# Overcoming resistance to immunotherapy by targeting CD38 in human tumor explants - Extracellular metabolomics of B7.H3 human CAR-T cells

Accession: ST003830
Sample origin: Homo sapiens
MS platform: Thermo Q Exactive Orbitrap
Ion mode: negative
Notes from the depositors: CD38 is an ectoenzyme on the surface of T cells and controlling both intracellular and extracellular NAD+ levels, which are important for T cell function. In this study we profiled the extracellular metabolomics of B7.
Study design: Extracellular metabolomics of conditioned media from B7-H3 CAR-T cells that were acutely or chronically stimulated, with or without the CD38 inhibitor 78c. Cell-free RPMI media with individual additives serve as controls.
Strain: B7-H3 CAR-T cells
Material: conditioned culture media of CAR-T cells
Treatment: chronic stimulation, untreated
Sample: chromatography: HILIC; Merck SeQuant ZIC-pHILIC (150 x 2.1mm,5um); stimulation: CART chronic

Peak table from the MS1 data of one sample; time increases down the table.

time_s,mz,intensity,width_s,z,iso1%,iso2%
725,208.937,6.0e5,5,-,-,-
725,247.057,3.1e5,9,-,-,-
727,113.024,2.3e6,9,-,-,-
727,98.956,1.9e6,4,-,-,-
727,293.051,5.7e5,17,-,-,-
727,194.941,5.5e5,7,-,-,-
727,272.935,2.9e5,17,-,-,-
728,272.918,5.5e5,5,-,-,-
729,252.914,1.2e6,12,-,-,-
729,351.037,3.4e5,11,-,-,-
730,157.123,3.3e5,507,-,-,-
730,204.998,3.2e5,12,-,-,-
731,113.024,2.2e6,96,-,-,-
731,195.927,1.1e6,11,-,-,-
731,232.883,7.2e5,13,-,-,-
731,218.905,6.5e5,14,-,-,-
731,254.894,4.3e5,11,-,-,-
731,175.937,3.1e5,8,-,-,-
731,117.036,3.0e5,48,-,-,-
733,118.942,3.0e6,16,-,-,-
733,85.029,2.0e6,6,1,7,-
733,138.970,1.7e6,9,-,-,-
733,176.917,1.3e6,11,-,-,-
733,97.959,1.2e6,9,-,-,-
733,268.997,1.1e6,12,1,10,-
733,136.940,7.2e5,15,1,13,15
733,314.876,6.6e5,12,-,-,-
733,292.894,6.2e5,12,-,-,-
733,236.883,5.9e5,11,-,-,-
733,391.018,4.4e5,11,-,-,-
733,134.916,3.7e5,14,-,-,-
733,272.041,3.1e5,9,-,-,-
734,434.813,5.4e5,14,1,23,42
734,408.923,3.2e5,9,-,-,-
735,293.175,2.2e6,353,-,-,-
735,314.864,1.8e6,11,-,-,-
735,288.987,1.7e6,11,1,7,6
735,217.016,7.5e5,11,-,-,-
735,316.860,3.8e5,12,-,-,-
735,236.105,3.3e5,82,-,-,-
736,293.997,2.1e6,13,-,-,-
736,130.087,1.5e6,29,-,-,-
736,336.858,1.2e6,16,-,-,-
736,310.956,6.1e5,11,-,-,-
736,391.032,5.4e5,8,-,-,-
736,296.972,4.7e5,9,-,-,-
736,126.988,4.5e5,13,-,-,-
737,363.037,1.7e6,13,1,14,-
737,212.989,1.3e6,13,1,9,15
737,230.999,1.2e6,14,1,17,17
737,272.077,4.9e5,13,-,-,-
737,456.808,4.9e5,16,-,-,-
737,362.041,4.8e5,12,-,-,-
738,191.031,5.9e5,11,-,-,-
738,108.045,4.0e5,118,-,-,-
741,381.048,6.3e5,22,1,17,-
741,402.011,5.9e5,15,-,-,-
741,127.003,4.4e5,23,-,-,-
741,218.944,3.9e5,9,-,-,-
742,371.974,7.9e5,6,-,-,-
742,177.004,4.0e5,15,-,-,-
742,88.004,3.0e5,96,-,-,-
743,205.035,4.6e5,11,-,-,-
744,175.024,6.6e5,12,-,-,-
747,137.024,4.9e5,22,-,-,-
747,387.057,3.5e5,13,1,18,-
749,321.046,1.8e6,13,1,12,3
749,76.970,1.3e6,32,-,-,-
749,163.025,5.4e5,18,-,-,-
750,365.036,4.5e5,12,1,15,-
750,277.056,4.2e5,13,1,14,-
752,132.086,1.6e6,18,-,-,-
752,237.124,1.3e6,99,-,-,-
752,305.047,5.9e5,14,-,-,-
752,285.154,5.4e5,13,1,10,-
752,294.179,4.5e5,94,-,-,-
752,210.972,3.1e5,38,-,-,-
754,261.025,8.3e5,14,1,13,-
757,317.062,9.0e5,14,1,14,-
761,244.997,2.8e5,11,-,-,-
762,294.993,1.5e6,14,1,7,3
762,111.009,1.4e6,20,-,-,-
762,210.931,6.6e5,31,-,-,-
762,335.062,3.5e5,48,-,-,-
763,208.934,1.8e6,29,-,-,-
763,76.970,1.3e6,62,-,-,-
763,288.949,3.5e5,39,-,-,-
763,311.001,2.9e5,12,-,-,-
764,333.046,7.3e5,26,1,14,-
764,372.971,5.9e5,22,-,-,-
767,319.031,1.7e6,14,1,12,3
767,286.912,5.7e5,26,-,-,-
771,159.114,8.3e5,18,1,8,-
771,174.947,3.9e5,56,-,-,-
771,336.898,3.8e5,56,1,30,-
771,313.004,3.4e5,42,-,-,-
772,259.045,5.5e5,15,1,14,-
774,281.052,3.1e5,12,-,-,-
776,147.030,1.8e6,13,1,5,-
776,95.980,1.0e6,27,-,-,-
776,359.026,4.0e5,12,1,17,-
781,261.025,1.0e6,20,1,9,-
782,130.087,1.3e6,58,-,-,-
782,238.967,2.9e5,22,-,-,-
784,129.019,1.7e6,33,-,-,-
784,95.980,9.7e5,6,-,-,-
784,118.987,3.2e5,19,-,-,-
785,105.019,3.5e5,22,-,-,-
789,95.980,9.3e5,8,-,-,-
791,381.031,6.6e5,13,1,15,-
792,276.931,3.5e5,88,-,-,-
794,233.030,3.0e5,14,-,-,-
798,240.053,5.2e5,8,-,-,-
798,298.913,2.8e5,76,-,-,-
800,323.146,4.9e5,15,1,15,-
802,485.198,4.2e5,14,-,-,-
803,231.014,5.4e5,14,-,-,-
803,321.046,3.3e5,13,1,14,-
804,135.045,4.8e5,134,-,-,-
804,161.009,3.3e5,35,-,-,-
808,313.185,1.6e6,21,-,-,-
809,142.998,8.3e5,10,-,-,-
809,129.019,6.6e5,13,-,-,-
809,145.091,4.7e5,9,-,-,-
809,320.063,4.0e5,27,1,15,-
809,204.999,3.3e5,15,-,-,-
810,265.057,3.6e5,21,-,-,-
811,145.103,6.1e5,14,-,-,-
811,145.104,5.6e5,16,-,-,-
811,203.088,4.6e5,20,1,14,-
813,347.025,2.5e6,14,1,14,5
813,142.998,1.3e6,9,1,5,-
813,185.090,8.0e5,19,1,6,-
815,130.087,1.2e6,12,-,-,-
815,124.988,5.4e5,12,-,-,-
817,96.977,7.2e5,166,-,-,-
819,217.035,4.4e5,12,1,10,-
820,232.924,1.6e6,43,-,-,-
820,233.030,3.1e5,15,-,-,-
822,115.003,4.8e5,6,-,-,-
823,117.019,4.1e5,134,-,-,-
823,94.993,3.1e5,35,-,-,-
824,127.003,2.0e6,12,1,5,-
824,194.906,7.7e5,41,-,-,-
824,145.014,3.7e5,45,-,-,-
826,115.003,5.7e5,9,-,-,-
826,341.192,4.9e5,8,1,15,-
826,116.928,2.9e5,38,-,-,-
827,126.056,1.1e6,80,-,-,-
827,235.078,4.5e5,12,-,-,-
827,105.019,3.6e5,31,-,-,-
830,391.180,4.2e5,12,-,-,-
833,96.977,7.2e5,19,-,-,-
836,130.087,1.3e6,32,-,-,-
836,131.077,3.0e5,6,-,-,-
838,173.096,2.5e6,6,-,-,-
838,173.093,7.3e5,13,-,-,-
838,87.009,6.2e5,220,-,-,-
838,173.091,3.4e5,18,-,-,-
839,891.535,4.4e5,23,-,-,-
839,383.193,4.0e5,16,-,-,-
840,173.110,1.7e6,16,-,-,-
840,124.040,1.1e6,52,-,-,-
840,157.081,5.6e5,17,-,-,-
840,251.094,4.3e5,23,-,-,-
840,98.967,4.1e5,212,-,-,-
840,131.086,4.0e5,20,-,-,-
840,196.089,3.1e5,26,-,-,-
841,209.081,4.2e5,18,-,-,-
841,531.335,3.7e5,20,-,-,-
841,718.426,2.9e5,25,-,-,-
842,213.084,6.6e5,26,-,-,-
844,183.112,3.2e6,18,-,-,-
844,869.554,9.0e5,16,1,41,16
844,96.977,7.9e5,149,-,-,-
844,543.311,5.8e5,30,1,27,-
844,385.172,4.6e5,32,-,-,-
844,557.305,4.5e5,23,-,-,-
844,211.060,4.0e5,38,-,-,-
845,717.424,8.4e5,25,-,-,-
845,619.306,3.7e5,28,1,34,-
845,271.081,3.2e5,33,-,-,-
846,178.059,1.4e6,38,-,-,-
846,131.077,6.2e5,18,-,-,-
846,138.093,4.7e5,20,-,-,-
847,95.980,1.1e6,104,-,-,-
848,131.078,3.6e5,9,-,-,-
848,104.035,3.4e5,17,-,-,-
850,169.098,6.1e5,32,-,-,-
852,113.024,1.3e6,28,-,-,-
853,154.062,8.6e5,36,1,10,-
853,94.993,3.7e5,15,-,-,-
854,565.293,5.7e5,18,1,25,-
854,242.961,3.6e5,299,-,-,-
856,391.180,5.0e5,16,-,-,-
856,164.056,3.9e5,73,-,-,-
857,124.040,1.0e6,8,-,-,-
857,105.019,2.9e5,44,-,-,-
861,155.947,3.4e5,26,1,14,-
862,130.087,1.2e6,54,-,-,-
862,173.957,1.1e6,33,-,-,-
862,233.924,3.1e5,44,-,-,-
863,232.924,2.4e6,47,-,-,-
863,113.024,1.1e6,33,-,-,-
863,174.954,7.5e5,35,-,-,-
863,235.953,3.5e5,14,-,-,-
864,76.970,1.3e6,234,-,-,-
864,235.078,5.2e5,19,-,-,-
866,313.931,4.2e5,12,-,-,-
867,187.120,1.3e6,18,1,8,-
867,198.954,9.9e5,301,-,-,-
867,129.019,5.2e5,148,-,-,-
867,232.976,4.9e5,12,-,-,-
867,259.009,3.0e5,12,-,-,-
868,208.934,1.0e6,168,-,-,-
869,116.983,3.1e5,39,-,-,-
869,467.141,3.0e5,157,-,-,-
870,347.026,1.5e6,16,1,15,3
870,210.931,4.2e5,165,-,-,-
875,272.992,3.5e5,20,-,-,-
882,116.928,2.0e6,35,-,-,-
882,270.888,3.5e5,39,-,-,-
882,333.046,3.2e5,41,-,-,-
884,131.082,1.3e6,11,-,-,-
885,350.860,1.2e6,53,1,26,-
885,435.045,1.1e6,13,-,-,-
885,94.993,3.8e5,11,-,-,-
887,192.911,8.2e5,36,-,-,-
887,196.903,7.1e5,36,-,-,-
887,274.880,5.3e5,46,-,-,-
888,195.905,2.8e6,38,-,-,-
888,273.883,1.2e6,45,-,-,-
893,96.970,1.4e6,8,-,-,-
893,149.009,5.5e5,11,-,-,-
894,95.980,9.0e5,15,-,-,-
894,276.931,4.1e5,181,-,-,-
894,299.004,2.9e5,16,-,-,-
902,114.933,1.0e6,12,-,-,-
903,128.035,2.5e6,13,-,-,-
913,130.087,9.9e5,52,-,-,-
917,128.035,2.5e6,20,-,-,-
917,124.040,8.9e5,20,-,-,-
918,244.535,7.8e5,14,2,18,-
921,184.000,5.6e5,14,1,7,-
921,490.077,3.8e5,14,1,19,-
924,406.902,1.0e6,128,-,-,-
927,95.980,1.0e6,19,-,-,-
927,94.993,4.4e5,42,-,-,-
927,396.865,3.0e5,98,-,-,-
928,238.891,1.6e6,18,-,-,-
928,336.898,6.5e5,127,1,25,15
928,310.902,5.2e5,155,-,-,-
928,292.891,4.9e5,152,-,-,-
928,484.879,4.8e5,111,-,-,-
928,170.997,4.0e5,168,-,-,-
928,474.842,3.1e5,70,1,35,-
939,94.993,4.7e5,19,-,-,-
940,128.035,2.4e6,17,-,-,-
941,95.980,9.1e5,17,-,-,-
941,258.921,7.4e5,183,-,-,-
941,135.945,4.6e5,102,-,-,-
941,411.090,3.1e5,148,-,-,-
949,286.912,4.2e5,171,-,-,-
957,95.980,8.9e5,25,-,-,-
959,124.040,7.8e5,8,-,-,-
959,113.024,7.4e5,64,-,-,-
965,130.087,8.5e5,8,-,-,-
972,128.035,2.3e6,17,-,-,-
972,328.925,4.5e5,169,1,16,-
975,130.087,9.8e5,28,-,-,-
975,124.040,8.3e5,15,-,-,-
975,94.993,4.6e5,9,-,-,-
976,96.970,1.1e6,11,-,-,-
978,298.913,3.5e5,170,-,-,-
981,96.970,1.0e6,37,-,-,-
984,95.980,9.0e5,23,-,-,-
991,270.007,5.9e5,18,-,-,-
991,94.993,5.6e5,7,-,-,-
1005,100.985,1.1e6,158,-,-,-
1006,95.980,8.4e5,6,-,-,-
1006,124.040,7.6e5,14,-,-,-
1008,94.993,5.8e5,26,-,-,-
1011,113.024,6.8e5,63,-,-,-
1012,96.977,6.0e5,18,-,-,-
1014,250.947,3.6e5,173,-,-,-
1021,89.024,2.8e6,14,-,-,-
1021,96.970,9.9e5,8,-,-,-
1021,124.040,7.9e5,20,-,-,-
1021,94.993,6.0e5,9,-,-,-
1023,128.035,2.1e6,8,-,-,-
1026,95.980,7.8e5,7,-,-,-
1026,96.977,6.1e5,25,-,-,-
1027,172.970,3.9e5,184,-,-,-
1031,313.931,3.2e5,39,-,-,-
1032,122.967,3.6e5,57,-,-,-
1033,128.035,2.1e6,20,-,-,-
1043,130.087,1.0e6,67,-,-,-
1044,244.905,3.9e5,37,-,-,-
1045,266.928,4.5e5,9,-,-,-
1045,200.957,3.0e5,14,-,-,-
1047,350.870,3.3e5,13,-,-,-
1049,310.877,4.4e5,10,-,-,-
1049,456.834,3.5e5,3,-,-,-
1049,416.841,3.2e5,16,-,-,-
1050,294.919,9.6e5,18,-,-,-
1050,417.861,3.4e5,6,-,-,-
1052,162.954,1.2e6,10,-,-,-
1052,187.960,5.4e5,8,-,-,-
1052,254.928,5.3e5,36,-,-,-
1052,180.970,4.9e5,11,-,-,-
1052,498.818,4.6e5,10,-,-,-
1052,408.854,4.2e5,8,-,-,-
1052,182.923,3.6e5,9,-,-,-
1053,190.955,2.2e6,31,-,-,-
1053,180.926,1.3e6,16,-,-,-
1053,273.924,4.2e5,8,-,-,-
1054,162.965,1.5e6,13,-,-,-
1054,124.971,9.0e5,34,-,-,-
1054,162.904,4.9e5,33,-,-,-
1054,140.933,3.2e5,8,-,-,-
1055,707.771,3.0e6,24,-,-,-
1055,760.755,2.9e6,24,-,-,-
1055,661.449,1.2e6,14,-,-,-
1055,711.435,8.0e5,22,-,-,-
1055,697.441,5.8e5,18,-,-,-
1055,814.237,5.0e5,9,-,-,-
1055,208.954,4.5e5,14,-,-,-
1055,141.981,3.8e5,8,-,-,-
1057,855.728,1.7e6,18,-,-,-
1057,162.952,1.7e6,16,-,-,-
1057,378.886,1.6e6,27,-,-,-
1057,392.854,8.3e5,25,-,-,-
1057,704.108,8.2e5,13,-,-,-
1057,82.974,8.0e5,24,-,-,-
1057,186.972,6.9e5,25,-,-,-
1057,334.922,6.1e5,15,-,-,-
1057,85.029,4.5e5,8,-,-,-
1057,790.741,4.1e5,6,-,-,-
1057,72.534,2.9e5,15,-,-,-
1058,966.013,2.8e6,18,-,-,-
1058,547.827,2.7e6,29,-,-,-
1058,270.928,2.3e6,31,-,-,-
1058,162.967,2.0e6,26,-,-,-
1058,931.025,1.9e6,18,-,-,-
1058,256.926,1.9e6,34,-,-,-
1058,303.908,1.5e6,27,-,-,-
1058,966.348,1.3e6,11,-,-,-
1058,188.956,1.2e6,37,-,-,-
1058,190.943,1.2e6,26,-,-,-
1058,286.890,1.2e6,29,-,-,-
1058,972.684,1.1e6,19,-,-,-
1058,352.862,1.1e6,24,-,-,-
1058,310.934,1.0e6,30,-,-,-
1058,909.711,1.0e6,24,-,-,-
1058,161.976,9.8e5,18,-,-,-
1058,923.363,8.3e5,22,-,-,-
1058,739.428,7.7e5,9,-,-,-
1058,373.884,5.7e5,25,-,-,-
1058,262.919,5.2e5,18,-,-,-
1058,150.962,5.0e5,32,-,-,-
1059,334.917,1.5e6,31,-,-,-
1059,402.883,1.2e6,25,-,-,-
1059,246.897,1.0e6,28,-,-,-
1059,547.325,9.2e5,13,-,-,-
1059,944.693,9.2e5,21,-,-,-
1059,759.761,8.9e5,21,-,-,-
1059,417.861,7.7e5,19,-,-,-
1059,482.870,5.6e5,14,-,-,-
1059,220.918,5.1e5,25,-,-,-
1059,522.863,4.7e5,14,-,-,-
1060,860.385,2.2e6,17,-,-,-
1060,749.764,2.2e6,17,-,-,-
1060,162.952,1.9e6,15,-,-,-
1060,311.930,1.8e6,15,-,-,-
1060,719.096,1.8e6,23,-,-,-
1060,838.728,1.7e6,21,-,-,-
1060,124.001,1.6e6,36,-,-,-
1060,100.001,1.6e6,21,-,-,-
1060,205.965,1.5e6,18,-,-,-
1060,754.753,1.4e6,16,-,-,-
1060,919.700,1.3e6,22,-,-,-
1060,590.814,1.3e6,24,-,-,-
1060,917.702,1.2e6,24,-,-,-
1060,916.037,1.1e6,8,-,-,-
1060,171.960,1.1e6,24,-,-,-
1060,377.902,1.0e6,16,-,-,-
1060,468.855,1.0e6,29,-,-,-
1060,888.043,9.8e5,15,-,-,-
1060,73.977,9.0e5,22,-,-,-
1060,966.682,8.6e5,8,-,-,-
1060,242.944,6.8e5,23,-,-,-
1060,694.760,6.5e5,9,-,-,-
1060,245.958,6.0e5,19,-,-,-
1060,93.859,4.8e5,23,-,-,-
1060,230.947,4.7e5,13,-,-,-
1060,99.748,4.7e5,17,-,-,-
1060,99.747,4.6e5,18,-,-,-
1060,163.015,4.1e5,26,-,-,-
1060,168.973,4.1e5,17,-,-,-
1061,295.405,2.9e6,25,-,-,-
